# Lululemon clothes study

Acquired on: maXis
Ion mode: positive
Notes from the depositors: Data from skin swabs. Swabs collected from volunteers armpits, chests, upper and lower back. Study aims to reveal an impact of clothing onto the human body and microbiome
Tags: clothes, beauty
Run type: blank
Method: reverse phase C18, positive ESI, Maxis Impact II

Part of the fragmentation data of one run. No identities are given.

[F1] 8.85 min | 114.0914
strong (>30%): 114.0923
medium (5-30%): 103.0673

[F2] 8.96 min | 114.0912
strong (>30%): 114.0905
medium (5-30%): 96.0771

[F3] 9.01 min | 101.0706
strong (>30%): 101.0718
medium (5-30%): 101.5663

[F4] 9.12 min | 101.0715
strong (>30%): 101.0727
medium (5-30%): 76.9340

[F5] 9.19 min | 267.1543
strong (>30%): 267.1564
medium (5-30%): 254.9893 249.1433 233.0445 159.0918

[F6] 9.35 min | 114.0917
strong (>30%): 114.0911
medium (5-30%): 114.1311

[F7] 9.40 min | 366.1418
strong (>30%): 366.1440 351.1642 348.2222 249.1455 193.1082 109.9741 243.1033 200.8613 333.2033
medium (5-30%): 350.2020

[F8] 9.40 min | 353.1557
strong (>30%): 353.1573 351.2191 323.1741
medium (5-30%): 142.1246 330.0011 173.1488 336.1872 348.7984 209.1152 306.0858 148.9301 351.0783 351.1493 75.9729

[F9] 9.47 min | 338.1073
strong (>30%): 338.1078 229.0683 248.0802 268.9952 319.1830 91.0761 336.1715 305.2527 333.0932 334.1189

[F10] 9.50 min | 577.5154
strong (>30%): 577.5138
medium (5-30%): 99.0788 233.1680 575.4651 153.0606 502.5127 95.0859 255.1534 351.1936 369.2745 561.5433 472.9436 175.1300 369.2286 479.3009 574.5148 190.1554 271.1360 108.9343 298.3411 493.5531 575.4174 331.0362 367.8981 575.1929 575.3839 558.4142 573.7275

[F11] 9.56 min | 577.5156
strong (>30%): 577.5156
medium (5-30%): 267.1549 410.8805 243.1772 261.1113 263.0547 338.1074 175.0350 559.5295 448.3008 268.2969 563.3753 223.1306 575.4311 115.0987 289.2340 356.7910 572.0157 481.2119 412.2501

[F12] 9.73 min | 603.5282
strong (>30%): 603.5337
medium (5-30%): 536.5671 545.3816 115.0734 263.1299 323.3069 368.3536 417.7852 435.2432 437.2980 267.1411 601.4700 343.1684 415.2044 595.8081 600.0056 601.5432 600.4399 548.2689 217.0777 571.2083 599.0012

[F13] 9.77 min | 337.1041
strong (>30%): 337.1045
medium (5-30%): 179.0604 215.2036 335.2165 102.0645 294.1016 320.1844 335.1831
weak (<5%): 210.7570 107.9659 151.0912

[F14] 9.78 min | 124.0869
strong (>30%): 124.0872
medium (5-30%): 90.7479

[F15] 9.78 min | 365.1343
strong (>30%): 365.1388
medium (5-30%): 363.2646 82.9477 189.0451 305.1736 363.2024 348.1887 360.6541

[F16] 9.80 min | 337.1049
strong (>30%): 337.1032
medium (5-30%): 151.1010 114.0884 126.9679 279.1466 269.1789 191.1400 277.1141 335.2187 335.1508
weak (<5%): 140.9707 231.8533

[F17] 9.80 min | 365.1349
strong (>30%): 365.1378
medium (5-30%): 299.1364 351.2312 248.1374 175.1144 317.1591 293.1392 309.1244 298.8575 363.1696

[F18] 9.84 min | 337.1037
strong (>30%): 337.1039
medium (5-30%): 335.2046 249.1173 320.1882 335.1709 319.2888 195.1171 335.1868 176.9773 319.1841 335.2147

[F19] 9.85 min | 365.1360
strong (>30%): 365.1339
medium (5-30%): 165.0925 223.0985 363.0978 179.1431 223.2026 252.8813 348.1591 273.1076 273.1767

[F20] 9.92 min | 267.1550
strong (>30%): 267.1582
medium (5-30%): 249.1505 250.2225

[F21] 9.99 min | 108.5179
strong (>30%): 98.0141 106.0153 100.0121
medium (5-30%): 87.0014 92.9486 97.0105 89.9553 102.9761 107.0039 101.0080 88.0237 89.0083 88.0031 76.9359 100.9591
